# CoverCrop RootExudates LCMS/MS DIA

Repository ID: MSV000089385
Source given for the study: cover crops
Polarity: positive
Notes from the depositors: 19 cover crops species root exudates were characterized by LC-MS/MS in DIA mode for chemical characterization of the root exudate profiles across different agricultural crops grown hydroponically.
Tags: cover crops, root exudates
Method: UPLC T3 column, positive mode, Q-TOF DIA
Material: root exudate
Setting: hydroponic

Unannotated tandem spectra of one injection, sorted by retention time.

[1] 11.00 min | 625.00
-----
385.179 = 999
492.457 = 938
443.335 = 739
487.361 = 655
531.387 = 522
399.309 = 471
575.413 = 384
355.283 = 375
262.160 = 336
567.352 = 333
-----

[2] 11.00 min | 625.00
-----
385.178 = 999
492.457 = 971
443.334 = 704
487.361 = 595
355.283 = 478
531.387 = 454
399.308 = 402
567.351 = 375
575.413 = 351
493.461 = 337
-----

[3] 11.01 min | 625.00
-----
385.179 = 999
492.457 = 901
443.335 = 656
355.283 = 554
487.361 = 529
399.309 = 405
531.388 = 359
567.351 = 350
493.462 = 284
575.415 = 277
-----

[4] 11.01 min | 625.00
-----
385.178 = 999
492.457 = 742
355.282 = 659
443.335 = 634
487.361 = 512
399.308 = 419
279.094 = 296
531.386 = 295
201.047 = 273
567.351 = 270
-----

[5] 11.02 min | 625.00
-----
385.179 = 999
355.282 = 698
443.335 = 646
492.457 = 644
487.360 = 480
399.308 = 479
531.387 = 284
279.094 = 247
201.047 = 235
368.426 = 231
-----

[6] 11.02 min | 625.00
-----
385.179 = 999
355.283 = 718
443.335 = 694
399.308 = 668
492.458 = 570
487.361 = 475
531.388 = 300
201.047 = 298
279.095 = 298
427.246 = 281
-----

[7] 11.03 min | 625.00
-----
385.179 = 999
399.309 = 864
443.335 = 726
355.283 = 707
487.361 = 506
256.264 = 452
492.457 = 429
427.246 = 409
279.095 = 323
531.388 = 302
-----

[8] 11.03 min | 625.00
-----
399.309 = 999
385.179 = 917
256.265 = 890
443.334 = 739
355.282 = 483
487.361 = 447
427.246 = 422
279.096 = 318
492.457 = 313
201.047 = 279
-----

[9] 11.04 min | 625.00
-----
256.264 = 999
399.309 = 765
385.179 = 551
443.335 = 549
427.246 = 298
487.361 = 289
355.283 = 267
531.388 = 199
279.095 = 177
257.268 = 165
-----

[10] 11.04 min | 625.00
-----
256.264 = 999
399.308 = 494
443.334 = 374
385.178 = 287
487.361 = 185
257.267 = 178
427.246 = 170
355.283 = 134
531.386 = 104
400.312 = 101
-----

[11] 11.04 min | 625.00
-----
256.264 = 999
399.308 = 342
443.335 = 316
385.179 = 194
257.267 = 172
487.361 = 160
427.246 = 84
531.387 = 80
400.312 = 68
324.287 = 66
-----

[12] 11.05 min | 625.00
-----
256.264 = 999
443.334 = 295
399.308 = 255
257.267 = 173
487.360 = 149
385.178 = 142
531.387 = 80
444.338 = 64
324.288 = 54
575.411 = 53
-----

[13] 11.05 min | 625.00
-----
256.264 = 999
443.335 = 267
399.309 = 190
257.268 = 175
487.361 = 153
385.179 = 108
531.388 = 86
444.339 = 62
575.413 = 55
619.440 = 47
-----

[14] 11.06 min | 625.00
-----
256.264 = 999
443.334 = 278
487.361 = 175
257.267 = 167
399.309 = 148
531.387 = 106
385.178 = 96
494.472 = 75
575.413 = 75
619.440 = 63
-----

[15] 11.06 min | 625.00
-----
256.264 = 999
443.334 = 296
487.361 = 224
257.267 = 174
531.387 = 143
399.308 = 127
494.472 = 116
575.413 = 103
385.179 = 103
619.440 = 78
-----

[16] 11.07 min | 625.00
-----
256.264 = 999
443.335 = 335
487.361 = 298
531.387 = 201
257.268 = 170
494.473 = 167
575.414 = 156
619.440 = 124
399.309 = 123
385.179 = 121
-----

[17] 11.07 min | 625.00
-----
256.264 = 999
487.361 = 416
443.335 = 392
531.387 = 305
575.414 = 244
494.473 = 236
619.439 = 196
257.267 = 178
385.179 = 151
399.309 = 134
-----

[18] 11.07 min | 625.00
-----
256.264 = 999
487.361 = 605
443.335 = 485
531.388 = 479
575.414 = 415
494.473 = 346
619.440 = 316
385.179 = 225
399.308 = 180
257.267 = 170
-----

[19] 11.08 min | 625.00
-----
256.264 = 999
487.361 = 878
531.387 = 749
575.414 = 673
443.335 = 659
494.473 = 497
619.439 = 475
385.179 = 337
324.288 = 249
399.308 = 246
-----

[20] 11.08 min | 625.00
-----
487.360 = 999
531.387 = 937
443.335 = 797
575.413 = 790
256.264 = 779
619.439 = 631
494.472 = 575
385.179 = 483
324.288 = 372
399.309 = 307
-----

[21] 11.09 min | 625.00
-----
487.360 = 999
531.387 = 924
443.335 = 859
575.413 = 841
494.473 = 707
619.440 = 594
385.179 = 511
256.264 = 479
324.289 = 454
496.330 = 425
-----

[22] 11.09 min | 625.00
-----
494.473 = 999
487.359 = 876
443.335 = 836
531.388 = 786
575.414 = 643
385.179 = 547
496.330 = 529
324.288 = 481
619.440 = 477
282.280 = 432
-----

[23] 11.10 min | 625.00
-----
494.472 = 999
487.359 = 583
443.335 = 573
496.330 = 477
531.387 = 469
282.279 = 432
95.086 = 402
385.179 = 390
135.117 = 389
324.287 = 385
-----

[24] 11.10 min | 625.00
-----
494.472 = 999
496.329 = 448
443.334 = 437
282.280 = 434
487.360 = 393
95.086 = 365
495.476 = 342
135.117 = 333
296.238 = 317
121.101 = 310
-----

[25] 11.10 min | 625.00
-----
494.473 = 999
496.329 = 434
282.280 = 374
443.335 = 369
95.086 = 339
487.359 = 339
296.238 = 319
135.118 = 318
495.475 = 305
83.086 = 275
-----

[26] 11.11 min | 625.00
-----
494.473 = 999
496.329 = 586
282.280 = 414
296.238 = 389
495.476 = 351
443.335 = 347
487.359 = 330
135.117 = 325
95.086 = 312
121.102 = 300
-----

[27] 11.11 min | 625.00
-----
494.472 = 999
496.329 = 685
296.237 = 430
282.280 = 363
443.334 = 353
487.358 = 320
201.047 = 316
279.094 = 303
496.831 = 299
495.476 = 298
-----

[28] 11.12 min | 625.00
-----
494.473 = 999
496.329 = 966
296.238 = 552
496.831 = 484
443.335 = 426
487.359 = 382
306.279 = 343
201.047 = 340
279.094 = 326
282.279 = 312
-----

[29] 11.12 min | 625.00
-----
496.330 = 999
494.473 = 688
296.238 = 516
496.833 = 498
443.334 = 371
279.094 = 364
201.047 = 343
487.358 = 341
306.279 = 316
385.179 = 264
-----

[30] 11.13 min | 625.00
-----
496.329 = 999
496.832 = 500
296.238 = 471
494.473 = 462
279.094 = 351
443.335 = 346
487.358 = 309
201.047 = 305
306.280 = 260
385.179 = 247
-----

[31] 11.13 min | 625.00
-----
496.329 = 999
496.830 = 476
296.238 = 397
487.353 = 365
279.094 = 353
201.047 = 345
443.335 = 333
306.280 = 314
494.473 = 288
266.999 = 238
-----

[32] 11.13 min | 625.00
-----
496.329 = 999
496.831 = 479
487.351 = 393
266.999 = 363
296.237 = 327
201.047 = 323
279.094 = 297
443.335 = 291
355.070 = 280
306.280 = 272
-----

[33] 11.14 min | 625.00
-----
496.329 = 999
496.832 = 553
267.000 = 495
487.349 = 464
355.070 = 427
279.095 = 332
296.239 = 316
201.047 = 314
443.336 = 313
306.281 = 300
-----

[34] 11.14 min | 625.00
-----
496.329 = 999
267.000 = 533
496.832 = 487
355.070 = 460
487.346 = 432
443.335 = 273
306.280 = 262
279.093 = 240
296.238 = 232
385.180 = 222
-----

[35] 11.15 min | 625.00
-----
496.330 = 999
267.000 = 555
487.347 = 493
496.832 = 484
355.071 = 442
443.335 = 285
201.047 = 269
306.280 = 260
279.093 = 252
298.253 = 245
-----

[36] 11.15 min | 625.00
-----
496.330 = 999
496.832 = 489
487.349 = 484
266.999 = 468
355.072 = 399
279.094 = 251
306.279 = 247
201.047 = 244
443.336 = 242
298.254 = 222
-----

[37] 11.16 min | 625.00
-----
496.330 = 999
496.832 = 515
487.348 = 461
267.000 = 346
355.071 = 323
201.047 = 273
443.336 = 257
279.094 = 247
306.280 = 239
385.179 = 234
-----

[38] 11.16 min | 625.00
-----
496.330 = 999
496.832 = 490
487.350 = 330
385.180 = 244
279.095 = 235
201.047 = 233
306.281 = 232
266.999 = 232
443.335 = 224
298.253 = 200
-----

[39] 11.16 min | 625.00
-----
496.329 = 999
496.831 = 487
487.355 = 296
279.094 = 269
385.179 = 265
201.047 = 261
306.280 = 251
443.335 = 227
298.254 = 204
497.332 = 195
-----

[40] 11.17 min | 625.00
-----
496.330 = 999
496.832 = 511
385.179 = 310
279.094 = 284
201.047 = 260
306.279 = 235
487.356 = 228
443.336 = 220
298.254 = 206
497.333 = 191
-----

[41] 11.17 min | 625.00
-----
496.330 = 999
496.831 = 458
385.179 = 308
201.047 = 288
279.094 = 265
306.280 = 246
443.335 = 231
298.254 = 205
497.332 = 199
296.239 = 185
-----

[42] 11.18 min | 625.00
-----
496.329 = 999
496.832 = 522
385.179 = 365
279.094 = 340
201.047 = 296
306.279 = 261
443.335 = 233
296.238 = 198
497.332 = 192
298.253 = 181
-----

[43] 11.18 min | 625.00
-----
496.329 = 999
496.831 = 490
385.179 = 434
306.280 = 260
201.047 = 257
270.280 = 256
279.094 = 243
443.336 = 240
296.239 = 181
310.253 = 180
-----

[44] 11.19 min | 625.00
-----
496.329 = 999
496.831 = 493
385.179 = 469
270.280 = 362
279.094 = 333
201.047 = 294
306.280 = 270
443.335 = 258
98.962 = 200
296.238 = 200
-----

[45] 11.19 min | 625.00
-----
496.330 = 999
385.179 = 565
270.280 = 505
496.832 = 495
201.047 = 339
279.095 = 315
306.279 = 263
443.335 = 220
296.239 = 209
310.255 = 189
-----

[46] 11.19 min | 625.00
-----
496.329 = 999
270.279 = 660
385.179 = 598
496.831 = 450
201.047 = 308
279.094 = 306
306.280 = 269
443.335 = 249
296.238 = 209
310.254 = 199
-----

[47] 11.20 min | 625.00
-----
496.329 = 999
270.280 = 816
385.179 = 799
496.831 = 476
201.047 = 371
279.094 = 339
306.280 = 320
443.335 = 284
318.282 = 253
296.238 = 246
-----

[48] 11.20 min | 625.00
-----
496.329 = 999
385.179 = 870
270.280 = 814
496.832 = 458
201.047 = 419
279.094 = 383
306.280 = 330
443.335 = 294
318.280 = 254
296.237 = 236
-----

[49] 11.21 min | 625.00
-----
496.330 = 999
385.179 = 965
270.280 = 798
496.832 = 429
201.047 = 422
279.094 = 415
306.280 = 323
443.334 = 274
296.238 = 254
318.281 = 254
-----

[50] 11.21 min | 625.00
-----
385.179 = 999
496.329 = 911
270.279 = 642
496.831 = 411
201.047 = 355
279.094 = 352
306.279 = 336
276.176 = 304
443.334 = 288
318.281 = 257
-----

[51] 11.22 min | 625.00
-----
385.179 = 999
496.330 = 775
276.176 = 452
270.279 = 440
496.831 = 386
201.047 = 370
279.094 = 369
306.279 = 340
443.335 = 299
318.280 = 235
-----

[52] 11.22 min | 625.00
-----
385.179 = 999
496.330 = 661
276.176 = 572
201.047 = 435
279.094 = 405
306.280 = 322
496.831 = 314
443.334 = 268
98.962 = 228
296.238 = 226
-----

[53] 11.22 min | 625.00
-----
385.179 = 999
276.175 = 645
496.329 = 600
496.832 = 314
279.094 = 311
201.047 = 288
306.279 = 277
443.334 = 260
310.254 = 220
318.280 = 215
-----

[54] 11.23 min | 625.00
-----
385.179 = 999
276.175 = 706
496.330 = 579
201.047 = 317
279.094 = 304
306.280 = 282
443.335 = 260
496.831 = 247
310.254 = 223
278.190 = 209
-----

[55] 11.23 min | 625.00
-----
385.179 = 999
276.174 = 768
496.330 = 532
201.047 = 336
306.280 = 322
279.094 = 320
443.334 = 264
496.830 = 244
278.190 = 232
98.962 = 225
-----

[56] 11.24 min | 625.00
-----
385.179 = 999
276.175 = 795
496.330 = 465
279.095 = 348
201.047 = 348
306.280 = 298
409.346 = 249
443.335 = 245
496.832 = 238
278.192 = 235
-----

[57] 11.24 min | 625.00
-----
385.179 = 999
276.175 = 727
496.328 = 421
409.346 = 414
512.505 = 398
201.047 = 365
306.281 = 331
279.094 = 328
278.190 = 264
443.336 = 258
-----

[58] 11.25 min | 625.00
-----
385.179 = 999
276.175 = 669
409.347 = 576
512.505 = 500
496.329 = 421
279.094 = 332
201.047 = 331
306.280 = 304
318.280 = 261
310.254 = 248
-----

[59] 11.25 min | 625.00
-----
385.179 = 999
409.347 = 767
512.505 = 531
276.175 = 528
496.330 = 405
201.047 = 366
279.094 = 365
306.280 = 333
443.336 = 282
318.279 = 243
-----

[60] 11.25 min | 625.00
-----
385.179 = 999
409.347 = 832
512.504 = 462
276.175 = 396
279.094 = 356
201.047 = 354
496.329 = 336
306.279 = 312
443.335 = 264
270.280 = 251
-----

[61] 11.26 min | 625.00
-----
385.179 = 999
409.347 = 823
201.047 = 361
512.505 = 354
279.094 = 344
496.330 = 329
306.280 = 327
276.176 = 289
270.280 = 288
318.281 = 259
-----

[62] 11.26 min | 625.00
-----
385.178 = 999
409.346 = 801
270.280 = 483
279.094 = 474
201.047 = 440
306.280 = 375
496.328 = 333
443.334 = 274
512.503 = 264
276.175 = 250
-----

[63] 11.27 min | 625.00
-----
385.179 = 999
409.347 = 604
270.280 = 518
201.047 = 379
306.279 = 373
279.094 = 363
496.329 = 291
443.335 = 290
318.280 = 273
330.316 = 257
-----

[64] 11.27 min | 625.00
-----
385.178 = 999
270.279 = 470
201.047 = 440
409.347 = 412
279.094 = 403
306.279 = 332
443.336 = 301
496.329 = 265
318.280 = 253
399.308 = 240
-----

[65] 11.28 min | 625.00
-----
385.178 = 999
270.280 = 496
279.094 = 443
201.047 = 428
306.279 = 383
318.279 = 309
443.335 = 301
296.237 = 290
310.255 = 288
399.309 = 281
-----

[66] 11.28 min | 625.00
-----
385.178 = 999
201.047 = 488
270.280 = 486
279.095 = 450
420.356 = 443
306.280 = 386
443.335 = 343
296.238 = 329
318.280 = 325
310.253 = 291
-----

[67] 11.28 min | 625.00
-----
385.178 = 999
420.356 = 755
201.047 = 623
279.094 = 619
306.280 = 492
270.280 = 451
296.238 = 443
443.335 = 387
344.332 = 372
310.254 = 355
-----

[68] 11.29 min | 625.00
-----
385.178 = 999
420.357 = 867
279.094 = 632
201.047 = 544
376.318 = 492
306.280 = 473
344.333 = 439
443.335 = 428
318.280 = 393
296.238 = 381
-----

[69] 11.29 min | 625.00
-----
385.179 = 999
420.356 = 909
279.094 = 670
376.318 = 652
201.048 = 595
344.332 = 518
306.279 = 515
512.431 = 498
296.238 = 432
310.253 = 392
-----

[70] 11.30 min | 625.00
-----
385.179 = 999
420.356 = 927
376.320 = 839
512.431 = 777
201.046 = 744
279.095 = 694
344.332 = 566
306.280 = 532
296.238 = 524
318.280 = 431
-----

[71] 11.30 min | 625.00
-----
512.431 = 999
385.179 = 904
201.047 = 806
279.095 = 792
376.319 = 788
420.356 = 699
344.332 = 567
296.238 = 513
306.280 = 487
443.334 = 470
-----

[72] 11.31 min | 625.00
-----
279.095 = 999
512.432 = 991
201.047 = 909
385.179 = 859
376.318 = 651
344.332 = 596
443.334 = 539
306.280 = 533
420.356 = 519
296.238 = 505
-----

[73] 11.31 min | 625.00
-----
512.432 = 999
279.095 = 956
201.047 = 940
385.179 = 885
296.238 = 690
344.331 = 671
427.246 = 665
310.254 = 661
306.279 = 660
318.280 = 599
-----

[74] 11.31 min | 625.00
-----
279.095 = 999
201.047 = 921
385.179 = 871
512.431 = 778
427.303 = 719
427.246 = 695
306.280 = 689
443.334 = 671
270.279 = 637
310.255 = 617
-----

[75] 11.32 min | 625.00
-----
279.095 = 999
201.047 = 914
385.178 = 763
427.305 = 737
270.280 = 733
443.335 = 695
306.279 = 639
427.246 = 617
512.432 = 588
296.239 = 546
-----

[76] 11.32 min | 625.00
-----
201.047 = 999
279.095 = 938
499.340 = 816
385.179 = 784
427.303 = 769
270.279 = 750
306.281 = 684
610.440 = 669
318.280 = 635
310.254 = 628
-----

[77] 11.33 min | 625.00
-----
499.339 = 999
279.095 = 960
201.047 = 933
610.441 = 900
427.303 = 693
306.279 = 660
471.331 = 648
385.179 = 593
310.254 = 585
270.280 = 556
-----

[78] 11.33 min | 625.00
-----
499.340 = 999
610.441 = 925
279.094 = 817
201.047 = 806
471.331 = 589
310.254 = 459
369.299 = 459
443.334 = 427
306.279 = 415
318.280 = 410
-----

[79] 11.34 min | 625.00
-----
499.340 = 999
610.440 = 815
369.299 = 703
279.094 = 628
471.331 = 626
201.047 = 563
306.280 = 474
376.319 = 471
481.314 = 422
591.388 = 399
-----

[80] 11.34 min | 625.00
-----
369.298 = 999
499.340 = 965
376.319 = 876
610.441 = 809
471.331 = 770
201.047 = 735
279.094 = 684
413.325 = 641
481.313 = 607
306.279 = 486
-----

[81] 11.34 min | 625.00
-----
369.298 = 999
376.319 = 984
413.324 = 813
499.340 = 644
279.094 = 632
471.331 = 606
481.314 = 583
201.047 = 556
610.441 = 550
515.356 = 439
-----

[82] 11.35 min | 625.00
-----
369.298 = 999
413.324 = 899
376.320 = 828
457.350 = 492
201.047 = 431
279.094 = 422
481.314 = 407
515.357 = 404
471.330 = 345
306.280 = 338
-----

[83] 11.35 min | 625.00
-----
413.324 = 999
369.298 = 793
457.350 = 585
376.319 = 581
515.356 = 369
279.094 = 336
501.375 = 317
201.047 = 307
481.314 = 254
306.280 = 247
-----

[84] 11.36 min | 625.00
-----
413.324 = 999
457.350 = 724
369.298 = 688
376.319 = 418
501.376 = 392
279.094 = 309
515.356 = 302
201.047 = 273
545.403 = 245
306.279 = 193
-----

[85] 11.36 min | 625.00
-----
413.324 = 999
457.350 = 783
369.298 = 555
501.377 = 440
376.319 = 281
545.403 = 273
279.095 = 221
414.328 = 218
201.047 = 208
515.357 = 207
-----

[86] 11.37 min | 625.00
-----
413.324 = 999
457.350 = 938
501.376 = 499
369.298 = 488
545.403 = 319
279.095 = 255
589.430 = 255
214.218 = 232
201.047 = 231
458.354 = 189
-----

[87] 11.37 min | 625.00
-----
457.350 = 999
413.324 = 976
501.377 = 604
369.298 = 428
545.403 = 376
214.217 = 316
589.428 = 253
279.095 = 230
201.047 = 216
458.354 = 214
-----

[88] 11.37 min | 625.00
-----
457.350 = 999
413.324 = 839
501.377 = 566
214.217 = 358
369.298 = 348
545.403 = 338
589.429 = 250
458.354 = 233
279.095 = 198
414.327 = 176
-----

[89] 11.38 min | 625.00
-----
457.350 = 999
413.324 = 780
501.376 = 607
545.403 = 357
214.217 = 352
369.298 = 291
589.428 = 238
458.354 = 229
296.295 = 185
279.095 = 168
-----

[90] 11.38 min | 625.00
-----
457.350 = 999
413.324 = 733
501.377 = 653
545.403 = 367
214.217 = 350
369.298 = 280
589.429 = 247
458.353 = 219
279.095 = 212
296.295 = 179
-----

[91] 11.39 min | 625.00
-----
457.350 = 999
413.324 = 709
501.377 = 645
545.403 = 382
214.217 = 299
369.298 = 284
589.429 = 245
458.353 = 240
279.096 = 209
201.047 = 193
-----

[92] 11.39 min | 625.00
-----
457.351 = 999
413.324 = 720
501.377 = 645
545.402 = 361
369.298 = 333
458.354 = 236
589.430 = 234
278.101 = 227
214.217 = 225
279.096 = 210
-----

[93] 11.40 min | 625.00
-----
457.350 = 999
413.324 = 651
501.377 = 622
545.403 = 357
369.298 = 329
279.096 = 301
278.101 = 259
458.354 = 229
589.429 = 228
201.047 = 200
-----

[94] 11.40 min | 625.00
-----
457.350 = 999
413.324 = 709
501.376 = 625
369.298 = 441
545.403 = 364
278.100 = 303
439.268 = 243
589.428 = 234
458.354 = 231
279.096 = 230
-----

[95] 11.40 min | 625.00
-----
457.350 = 999
413.324 = 719
501.377 = 586
439.267 = 447
369.298 = 428
545.403 = 322
278.100 = 300
279.097 = 264
589.429 = 230
458.354 = 224
-----

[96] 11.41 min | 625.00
-----
457.350 = 999
413.324 = 808
439.267 = 773
501.377 = 591
369.298 = 516
545.402 = 345
279.095 = 310
278.101 = 302
201.047 = 279
327.142 = 272
-----

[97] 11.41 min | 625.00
-----
439.267 = 999
457.350 = 864
413.324 = 779
501.377 = 507
369.298 = 444
327.142 = 359
545.402 = 300
279.096 = 241
589.429 = 216
440.271 = 215
-----

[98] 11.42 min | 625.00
-----
439.268 = 999
457.350 = 687
413.324 = 618
501.377 = 392
327.142 = 328
369.298 = 323
545.402 = 230
440.271 = 224
589.429 = 159
458.353 = 156
-----

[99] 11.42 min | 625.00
-----
439.267 = 999
457.350 = 578
413.325 = 520
327.142 = 319
501.376 = 317
369.298 = 241
440.271 = 237
545.402 = 207
589.429 = 157
458.354 = 134
-----

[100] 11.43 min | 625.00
-----
439.267 = 999
457.350 = 492
413.324 = 454
327.142 = 310
501.376 = 295
440.270 = 219
545.402 = 187
369.298 = 177
589.429 = 134
458.354 = 121
-----
